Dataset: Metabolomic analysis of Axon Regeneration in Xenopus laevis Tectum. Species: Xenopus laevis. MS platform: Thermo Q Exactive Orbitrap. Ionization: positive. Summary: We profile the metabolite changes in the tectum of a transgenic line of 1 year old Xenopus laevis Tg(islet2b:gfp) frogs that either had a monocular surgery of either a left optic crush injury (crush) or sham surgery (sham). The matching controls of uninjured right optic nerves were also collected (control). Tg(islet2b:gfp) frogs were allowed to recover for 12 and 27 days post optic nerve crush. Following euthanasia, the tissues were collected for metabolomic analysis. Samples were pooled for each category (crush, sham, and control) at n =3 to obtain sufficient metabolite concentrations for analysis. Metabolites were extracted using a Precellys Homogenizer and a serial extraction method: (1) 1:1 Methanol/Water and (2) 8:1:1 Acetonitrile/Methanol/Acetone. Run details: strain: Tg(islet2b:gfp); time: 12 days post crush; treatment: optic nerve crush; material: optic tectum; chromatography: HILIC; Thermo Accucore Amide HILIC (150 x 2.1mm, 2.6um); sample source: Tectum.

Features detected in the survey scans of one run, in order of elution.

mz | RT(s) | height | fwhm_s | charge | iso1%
509.327 | 229 | 2.3e5 | 16 | - | -
758.567 | 229 | 2.2e5 | 15 | - | -
780.551 | 229 | 2.1e5 | 16 | 1 | 58
88.665 | 229 | 2.1e5 | 20 | - | -
73.990 | 229 | 2.0e5 | 9 | - | -
782.567 | 229 | 1.9e5 | 15 | 1 | 51
492.307 | 229 | 1.8e5 | 16 | - | -
155.117 | 229 | 1.7e5 | 48 | - | -
546.353 | 229 | 1.6e5 | 8 | - | -
280.096 | 229 | 1.6e5 | 16 | - | -
836.540 | 229 | 1.5e5 | 12 | - | -
452.276 | 229 | 1.5e5 | 13 | - | -
91.055 | 229 | 1.4e5 | 4 | - | -
723.960 | 229 | 1.4e5 | 12 | - | -
730.536 | 229 | 1.3e5 | 17 | 1 | 44
324.150 | 229 | 1.3e5 | 21 | - | -
696.435 | 229 | 1.3e5 | 5 | - | -
78.825 | 229 | 1.3e5 | 16 | - | -
299.305 | 229 | 1.3e5 | 15 | - | -
508.338 | 229 | 1.3e5 | 14 | - | -
478.291 | 229 | 1.2e5 | 9 | - | -
784.487 | 229 | 1.2e5 | 30 | - | -
880.509 | 230 | 4.2e5 | 14 | 1 | 65
524.002 | 230 | 3.1e5 | 12 | - | -
482.322 | 230 | 2.6e5 | 9 | - | -
143.117 | 230 | 2.0e5 | 12 | - | -
767.484 | 230 | 1.8e5 | 21 | 2 | 96
811.510 | 230 | 1.5e5 | 32 | - | -
314.145 | 231 | 1.5e5 | 16 | - | -
83.052 | 231 | 1.2e5 | 13 | - | -
279.092 | 233 | 7.6e5 | 54 | - | -
136.061 | 233 | 6.0e5 | 31 | - | -
478.973 | 233 | 3.5e5 | 10 | 3 | 52
205.079 | 233 | 2.2e5 | 24 | - | -
83.056 | 233 | 2.1e5 | 12 | - | -
114.066 | 233 | 2.1e5 | 21 | - | -
144.982 | 233 | 2.0e5 | 10 | - | -
745.472 | 233 | 1.8e5 | 34 | - | -
583.038 | 233 | 1.5e5 | 13 | - | -
103.125 | 233 | 1.4e5 | 19 | - | -
158.153 | 234 | 1.8e6 | 20 | 1 | 9
508.324 | 234 | 1.6e6 | 10 | 3 | 80
269.087 | 234 | 1.5e6 | 24 | 1 | 12
493.649 | 234 | 1.1e6 | 6 | 3 | 66
582.369 | 234 | 9.2e5 | 24 | - | -
152.056 | 234 | 4.9e5 | 16 | - | -
799.501 | 234 | 1.9e5 | 27 | - | -
755.475 | 234 | 1.8e5 | 17 | - | -
69.045 | 234 | 1.7e5 | 21 | - | -
83.069 | 234 | 1.6e5 | 8 | - | -
511.827 | 234 | 1.3e5 | 26 | - | -
148.096 | 234 | 1.2e5 | 10 | - | -
596.376 | 235 | 1.7e6 | 22 | - | -
799.000 | 235 | 7.0e5 | 21 | - | -
754.974 | 235 | 6.6e5 | 13 | - | -
84.058 | 235 | 6.0e5 | 14 | - | -
468.307 | 235 | 3.3e5 | 16 | - | -
362.252 | 235 | 3.0e5 | 20 | - | -
100.039 | 235 | 2.4e5 | 60 | - | -
556.355 | 235 | 1.6e5 | 14 | - | -
865.540 | 235 | 1.4e5 | 24 | - | -
877.550 | 235 | 1.3e5 | 21 | - | -
582.035 | 236 | 1.9e6 | 19 | - | -
909.065 | 236 | 3.4e5 | 20 | - | -
887.051 | 236 | 3.4e5 | 25 | - | -
178.072 | 236 | 2.9e5 | 25 | - | -
789.498 | 236 | 2.1e5 | 34 | - | -
777.488 | 236 | 2.0e5 | 26 | - | -
723.459 | 236 | 1.9e5 | 5 | - | -
91.055 | 236 | 1.5e5 | 10 | - | -
93.501 | 236 | 1.5e5 | 6 | - | -
887.553 | 236 | 1.4e5 | 27 | - | -
608.383 | 236 | 1.4e5 | 47 | - | -
834.025 | 236 | 1.4e5 | 17 | - | -
679.432 | 236 | 1.4e5 | 17 | - | -
95.947 | 236 | 1.3e5 | 24 | - | -
855.537 | 236 | 1.3e5 | 23 | 2 | 86
652.409 | 236 | 1.3e5 | 26 | - | -
91.113 | 238 | 3.1e5 | 5 | - | -
640.402 | 240 | 8.3e5 | 20 | - | -
597.045 | 240 | 8.2e5 | 22 | - | -
84.058 | 240 | 7.0e5 | 36 | - | -
71.024 | 240 | 5.0e5 | 62 | - | -
865.039 | 240 | 4.7e5 | 23 | - | -
198.097 | 240 | 1.8e5 | 45 | - | -
611.051 | 241 | 1.7e6 | 21 | 3 | 92
596.710 | 241 | 1.7e6 | 22 | 1 | 8
907.560 | 241 | 1.6e6 | 21 | 2 | 83
929.573 | 241 | 1.4e6 | 21 | 2 | 93
655.077 | 241 | 7.2e5 | 17 | 1 | 22
789.999 | 241 | 1.6e5 | 19 | - | -
975.104 | 241 | 1.5e5 | 23 | - | -
184.073 | 241 | 1.3e5 | 12 | - | -
921.576 | 241 | 1.2e5 | 10 | - | -
625.727 | 244 | 1.1e6 | 21 | 3 | 106
640.737 | 244 | 9.2e5 | 20 | - | -
597.379 | 244 | 3.7e5 | 18 | - | -
684.428 | 244 | 3.4e5 | 20 | - | -
931.078 | 244 | 3.2e5 | 21 | - | -
641.405 | 244 | 2.3e5 | 19 | - | -
812.012 | 244 | 1.7e5 | 24 | - | -
833.524 | 244 | 1.3e5 | 34 | - | -
91.055 | 244 | 1.3e5 | 15 | - | -
951.586 | 245 | 7.4e5 | 20 | 1 | 48
246.206 | 245 | 7.0e5 | 24 | - | -
930.576 | 245 | 6.9e5 | 21 | - | -
655.412 | 245 | 5.3e5 | 20 | 3 | 74
953.091 | 245 | 1.5e5 | 23 | - | -
996.114 | 246 | 3.5e5 | 16 | 1 | 25
83.068 | 246 | 1.2e5 | 10 | - | -
296.209 | 247 | 3.9e5 | 14 | - | -
996.615 | 247 | 2.0e5 | 23 | - | -
796.497 | 247 | 1.8e5 | 17 | - | -
818.008 | 247 | 1.7e5 | 14 | - | -
195.098 | 247 | 1.6e5 | 20 | - | -
626.730 | 248 | 2.5e5 | 21 | - | -
322.240 | 248 | 1.4e5 | 21 | - | -
699.772 | 248 | 1.3e5 | 24 | - | -
83.056 | 249 | 2.2e5 | 20 | - | -
862.034 | 249 | 1.8e5 | 16 | 2 | 98
906.060 | 249 | 1.5e5 | 15 | - | -
707.943 | 249 | 1.3e5 | 18 | - | -
72.081 | 250 | 6.6e5 | 42 | - | -
136.050 | 250 | 3.5e5 | 68 | - | -
77.071 | 250 | 1.3e5 | 57 | - | -
714.113 | 250 | 1.3e5 | 20 | - | -
284.169 | 251 | 1.6e5 | 35 | - | -
641.071 | 252 | 4.8e5 | 17 | - | -
995.612 | 252 | 3.5e5 | 15 | - | -
684.763 | 252 | 2.8e5 | 15 | 3 | 84
699.104 | 252 | 2.3e5 | 17 | 3 | 114
795.995 | 252 | 2.3e5 | 10 | - | -
432.279 | 252 | 2.1e5 | 48 | - | -
135.015 | 252 | 1.9e5 | 19 | - | -
751.969 | 252 | 1.8e5 | 13 | 2 | 65
884.047 | 252 | 1.7e5 | 18 | 2 | 118
182.128 | 252 | 1.7e5 | 43 | - | -
298.206 | 252 | 1.2e5 | 15 | - | -
100.087 | 253 | 1.0e6 | 44 | - | -
973.599 | 253 | 7.6e5 | 17 | 2 | 96
254.159 | 253 | 7.4e5 | 30 | 1 | 12
952.088 | 253 | 7.2e5 | 20 | - | -
117.113 | 253 | 6.2e5 | 23 | - | -
86.097 | 253 | 4.9e5 | 35 | - | -
669.753 | 253 | 4.5e5 | 18 | 3 | 108
388.253 | 253 | 2.8e5 | 48 | - | -
840.021 | 253 | 2.4e5 | 18 | 2 | 89
572.297 | 253 | 2.2e5 | 18 | - | -
295.128 | 253 | 1.9e5 | 15 | - | -
318.291 | 253 | 1.9e5 | 31 | - | -
773.982 | 253 | 1.8e5 | 22 | 2 | 114
524.297 | 253 | 1.8e5 | 26 | - | -
729.956 | 253 | 1.7e5 | 19 | - | -
713.779 | 253 | 1.7e5 | 28 | - | -
427.244 | 253 | 1.6e5 | 16 | - | -
818.510 | 253 | 1.6e5 | 19 | - | -
686.552 | 253 | 1.5e5 | 16 | - | -
546.281 | 253 | 1.5e5 | 15 | - | -
212.152 | 253 | 1.5e5 | 17 | - | -
115.087 | 253 | 1.5e5 | 34 | - | -
728.454 | 253 | 1.4e5 | 9 | 3 | 70
685.930 | 253 | 1.4e5 | 13 | 2 | 57
708.445 | 253 | 1.4e5 | 13 | - | -
620.435 | 253 | 1.3e5 | 49 | - | -
165.025 | 253 | 1.3e5 | 19 | - | -
532.383 | 253 | 1.3e5 | 48 | - | -
206.102 | 253 | 1.2e5 | 13 | - | -
520.330 | 253 | 1.2e5 | 26 | - | -
158.117 | 253 | 1.2e5 | 42 | - | -
102.091 | 254 | 1.8e6 | 60 | - | -
91.113 | 255 | 8.0e5 | 34 | - | -
212.149 | 255 | 5.6e5 | 57 | - | -
122.081 | 255 | 1.9e5 | 36 | - | -
168.123 | 256 | 2.1e5 | 52 | - | -
210.129 | 256 | 1.5e5 | 25 | - | -
98.043 | 256 | 1.3e5 | 65 | - | -
101.071 | 257 | 3.5e5 | 65 | - | -
685.549 | 257 | 3.3e5 | 17 | - | -
83.068 | 257 | 1.5e5 | 10 | - | -
67.030 | 257 | 1.3e5 | 60 | - | -
222.169 | 259 | 6.3e5 | 65 | 1 | 12
208.117 | 259 | 5.7e5 | 25 | - | -
95.024 | 259 | 5.1e5 | 62 | - | -
152.081 | 259 | 4.4e5 | 38 | - | -
195.122 | 259 | 4.0e5 | 45 | - | -
141.102 | 259 | 2.9e5 | 35 | - | -
240.143 | 259 | 2.9e5 | 39 | - | -
238.128 | 259 | 2.1e5 | 25 | - | -
164.091 | 259 | 1.7e5 | 35 | - | -
206.102 | 259 | 1.7e5 | 6 | - | -
199.001 | 259 | 1.7e5 | 34 | - | -
79.030 | 259 | 1.6e5 | 62 | - | -
138.066 | 260 | 1.3e6 | 66 | - | -
94.065 | 260 | 4.0e5 | 17 | - | -
120.055 | 260 | 2.9e5 | 65 | - | -
96.056 | 260 | 2.9e5 | 64 | - | -
232.115 | 260 | 2.0e5 | 26 | - | -
176.091 | 260 | 1.4e5 | 28 | - | -
210.128 | 260 | 1.3e5 | 23 | - | -
84.081 | 261 | 1.6e5 | 67 | - | -
250.200 | 262 | 4.3e5 | 55 | - | -
160.096 | 262 | 2.5e5 | 24 | - | -
225.071 | 262 | 1.9e5 | 17 | - | -
124.097 | 262 | 1.9e5 | 63 | - | -
169.133 | 262 | 1.3e5 | 25 | - | -
193.133 | 262 | 1.3e5 | 50 | - | -
111.092 | 263 | 1.3e6 | 39 | - | -
241.049 | 263 | 8.5e5 | 28 | - | -
337.145 | 263 | 8.2e5 | 28 | 1 | 19
196.003 | 263 | 7.1e5 | 22 | - | -
97.076 | 263 | 6.8e5 | 50 | - | -
125.107 | 263 | 5.8e5 | 46 | - | -
114.111 | 263 | 4.7e5 | 34 | - | -
304.299 | 263 | 4.6e5 | 16 | - | -
521.333 | 263 | 4.3e5 | 15 | 1 | 27
131.081 | 263 | 4.2e5 | 23 | - | -
256.299 | 263 | 4.0e5 | 45 | 1 | 21
168.113 | 263 | 3.9e5 | 31 | - | -
485.357 | 263 | 3.8e5 | 16 | 1 | 33
130.159 | 263 | 3.7e5 | 53 | - | -
168.126 | 263 | 3.6e5 | 15 | - | -
240.180 | 263 | 3.5e5 | 18 | - | -
256.175 | 263 | 3.4e5 | 40 | - | -
308.242 | 263 | 3.4e5 | 50 | - | -
222.054 | 263 | 3.3e5 | 18 | - | -
344.227 | 263 | 3.0e5 | 31 | - | -
139.086 | 263 | 3.0e5 | 15 | - | -
157.097 | 263 | 2.9e5 | 17 | - | -
251.184 | 263 | 2.8e5 | 50 | - | -
139.123 | 263 | 2.5e5 | 32 | - | -
83.056 | 263 | 2.2e5 | 12 | - | -
352.181 | 263 | 2.1e5 | 16 | - | -
69.045 | 263 | 2.0e5 | 29 | - | -
182.190 | 263 | 2.0e5 | 31 | - | -
273.166 | 263 | 2.0e5 | 19 | - | -
114.128 | 263 | 2.0e5 | 35 | - | -
296.242 | 263 | 1.9e5 | 18 | - | -
160.133 | 263 | 1.6e5 | 30 | - | -
130.122 | 263 | 1.5e5 | 27 | - | -
246.169 | 263 | 1.4e5 | 15 | - | -
441.331 | 263 | 1.4e5 | 14 | - | -
576.409 | 263 | 1.3e5 | 31 | - | -
170.128 | 263 | 1.3e5 | 14 | - | -
298.185 | 263 | 1.3e5 | 36 | - | -
224.175 | 263 | 1.2e5 | 24 | - | -
129.102 | 265 | 8.3e5 | 27 | - | -
298.309 | 265 | 3.4e5 | 17 | - | -
300.201 | 265 | 3.2e5 | 40 | - | -
115.123 | 265 | 2.5e5 | 50 | - | -
237.030 | 265 | 2.2e5 | 22 | - | -
268.211 | 265 | 2.0e5 | 59 | - | -
324.150 | 265 | 1.6e5 | 12 | - | -
165.050 | 265 | 1.4e5 | 22 | - | -
807.960 | 265 | 1.2e5 | 15 | 2 | 65
178.107 | 266 | 2.8e5 | 24 | - | -
133.076 | 266 | 1.2e5 | 51 | - | -
90.092 | 267 | 6.0e5 | 48 | - | -
74.098 | 267 | 1.5e5 | 16 | - | -
205.097 | 268 | 1.3e6 | 19 | 1 | 18
181.028 | 268 | 4.0e5 | 21 | - | -
278.066 | 268 | 2.0e5 | 6 | - | -
200.022 | 268 | 1.9e5 | 24 | - | -
233.174 | 268 | 1.7e5 | 49 | - | -
103.058 | 268 | 1.3e5 | 60 | - | -
278.232 | 268 | 1.2e5 | 16 | - | -
217.104 | 268 | 1.2e5 | 15 | - | -
149.082 | 268 | 1.2e5 | 66 | - | -
302.195 | 268 | 1.2e5 | 22 | - | -
134.117 | 269 | 3.7e5 | 16 | - | -
80.050 | 269 | 3.0e5 | 35 | - | -
124.075 | 269 | 2.3e5 | 13 | - | -
134.081 | 269 | 2.3e5 | 36 | - | -
196.144 | 269 | 1.6e5 | 16 | - | -
85.076 | 269 | 1.5e5 | 40 | - | -
210.169 | 269 | 1.3e5 | 41 | - | -
122.096 | 273 | 2.7e5 | 50 | - | -
136.112 | 273 | 2.1e5 | 52 | - | -
156.138 | 274 | 1.6e5 | 36 | - | -
79.990 | 275 | 6.6e5 | 19 | - | -
148.133 | 275 | 3.7e5 | 17 | - | -
148.113 | 275 | 2.5e5 | 7 | - | -
323.224 | 275 | 1.7e5 | 15 | - | -
120.081 | 276 | 3.2e5 | 21 | - | -
207.112 | 276 | 3.0e5 | 13 | - | -
88.095 | 276 | 1.2e5 | 60 | - | -
132.102 | 278 | 7.3e5 | 7 | - | -
79.990 | 278 | 6.4e5 | 7 | - | -
105.113 | 281 | 8.9e5 | 7 | 1 | 7
84.058 | 281 | 5.2e5 | 6 | - | -
104.112 | 281 | 4.1e5 | 9 | - | -
104.089 | 281 | 3.0e5 | 4 | - | -
104.128 | 281 | 2.3e5 | 13 | - | -
104.085 | 281 | 1.5e5 | 6 | - | -
103.059 | 281 | 1.3e5 | 15 | - | -
82.048 | 282 | 4.6e5 | 13 | - | -
243.183 | 283 | 1.2e6 | 10 | 1 | 11
207.206 | 284 | 9.6e5 | 12 | 1 | 10
253.211 | 284 | 4.5e5 | 7 | - | -
173.128 | 284 | 3.2e5 | 7 | - | -
148.113 | 284 | 2.7e5 | 7 | - | -
117.110 | 284 | 2.2e5 | 16 | - | -
789.397 | 284 | 1.2e5 | 16 | - | -
88.076 | 285 | 7.7e5 | 5 | - | -
105.042 | 287 | 1.8e6 | 32 | - | -
208.117 | 287 | 3.7e5 | 12 | - | -
102.091 | 289 | 1.1e6 | 5 | - | -
104.117 | 291 | 4.6e5 | 5 | - | -
144.982 | 292 | 8.0e5 | 23 | 1 | 6
179.148 | 292 | 3.1e5 | 4 | - | -
104.088 | 292 | 2.0e5 | 5 | - | -
104.078 | 293 | 3.6e5 | 5 | - | -
105.108 | 293 | 1.2e5 | 7 | - | -
166.086 | 295 | 1.7e6 | 8 | - | -
105.104 | 295 | 1.7e6 | 6 | - | -
106.086 | 295 | 1.4e6 | 24 | 1 | 4
100.112 | 295 | 9.6e5 | 6 | - | -
243.183 | 295 | 7.3e5 | 6 | - | -
88.076 | 295 | 5.1e5 | 5 | - | -
120.102 | 295 | 3.5e5 | 7 | - | -
176.164 | 295 | 3.5e5 | 6 | - | -
273.166 | 295 | 3.4e5 | 6 | - | -
323.224 | 295 | 3.3e5 | 5 | - | -
146.980 | 295 | 3.1e5 | 27 | - | -
137.118 | 295 | 3.0e5 | 7 | - | -
217.104 | 295 | 3.0e5 | 4 | - | -
196.206 | 295 | 2.6e5 | 7 | - | -
96.064 | 295 | 1.7e5 | 7 | - | -
819.509 | 295 | 1.7e5 | 7 | - | -
121.974 | 295 | 1.3e5 | 13 | - | -
265.111 | 295 | 1.3e5 | 6 | - | -
103.131 | 296 | 2.2e5 | 8 | - | -
332.330 | 299 | 1.6e6 | 4 | 1 | 23
304.299 | 299 | 3.8e5 | 4 | 1 | 25
256.299 | 299 | 3.4e5 | 4 | - | -
360.361 | 299 | 3.3e5 | 4 | 1 | 29
731.456 | 299 | 2.8e5 | 5 | - | -
313.198 | 299 | 1.8e5 | 4 | - | -
697.895 | 299 | 1.7e5 | 7 | - | -
785.947 | 299 | 1.7e5 | 6 | 2 | 57
720.410 | 299 | 1.6e5 | 7 | - | -
807.961 | 299 | 1.6e5 | 4 | 2 | 106
851.986 | 299 | 1.5e5 | 6 | - | -
261.130 | 299 | 1.5e5 | 3 | - | -
203.175 | 299 | 1.5e5 | 8 | - | -
318.291 | 299 | 1.5e5 | 5 | - | -
409.182 | 299 | 1.4e5 | 5 | - | -
277.104 | 299 | 1.4e5 | 4 | - | -
346.309 | 299 | 1.4e5 | 5 | - | -
675.882 | 299 | 1.4e5 | 6 | 2 | 46
763.934 | 299 | 1.3e5 | 7 | 2 | 140
741.921 | 299 | 1.2e5 | 7 | 2 | 94
121.016 | 300 | 4.3e5 | 5 | - | -
132.102 | 310 | 1.2e6 | 5 | 1 | 7
116.107 | 310 | 1.0e6 | 5 | 1 | 6
144.982 | 310 | 4.9e5 | 5 | 1 | 5
210.133 | 310 | 4.4e5 | 5 | - | -
132.003 | 310 | 3.9e5 | 4 | - | -
81.988 | 310 | 3.4e5 | 7 | - | -
207.206 | 310 | 3.0e5 | 4 | 1 | 10
106.951 | 310 | 2.5e5 | 5 | - | -
166.086 | 310 | 2.4e5 | 5 | - | -
97.040 | 310 | 2.3e5 | 5 | - | -
176.164 | 310 | 2.0e5 | 5 | - | -
122.925 | 310 | 1.9e5 | 5 | - | -
222.169 | 310 | 1.5e5 | 6 | - | -
196.206 | 310 | 1.5e5 | 7 | - | -
258.899 | 310 | 1.5e5 | 5 | - | -
121.974 | 310 | 1.4e5 | 4 | - | -
203.223 | 310 | 1.4e5 | 5 | - | -
148.133 | 310 | 1.2e5 | 5 | - | -
332.330 | 311 | 5.1e5 | 8 | 1 | 28
304.299 | 311 | 1.6e5 | 8 | - | -
256.299 | 311 | 1.5e5 | 8 | - | -
96.922 | 311 | 1.3e5 | 6 | - | -
188.953 | 311 | 1.2e5 | 5 | - | -
90.977 | 312 | 7.9e5 | 4 | - | -
105.104 | 312 | 4.8e5 | 9 | 1 | 8
104.992 | 312 | 1.4e5 | 5 | - | -
80.948 | 312 | 1.3e5 | 6 | - | -
87.092 | 313 | 1.4e5 | 3 | - | -
121.016 | 314 | 4.2e5 | 3 | - | -
106.046 | 314 | 3.4e5 | 14 | - | -
81.988 | 314 | 2.3e5 | 4 | - | -
102.128 | 317 | 1.7e6 | 3 | - | -
90.977 | 317 | 1.7e6 | 4 | - | -
138.122 | 317 | 1.1e6 | 4 | - | -
226.951 | 317 | 8.8e5 | 4 | 1 | 3
158.964 | 317 | 7.5e5 | 4 | - | -
105.104 | 317 | 5.4e5 | 4 | - | -
172.979 | 317 | 4.7e5 | 4 | - | -
166.107 | 317 | 4.6e5 | 4 | - | -
132.102 | 317 | 4.4e5 | 4 | 1 | 8
242.925 | 317 | 3.4e5 | 4 | - | -
240.966 | 317 | 3.3e5 | 4 | 1 | 5
104.992 | 317 | 3.2e5 | 4 | - | -
232.115 | 317 | 2.4e5 | 4 | 1 | 7
106.951 | 317 | 2.2e5 | 4 | - | -
174.938 | 317 | 2.1e5 | 4 | - | -
111.092 | 317 | 2.0e5 | 4 | - | -
135.003 | 317 | 1.9e5 | 4 | - | -
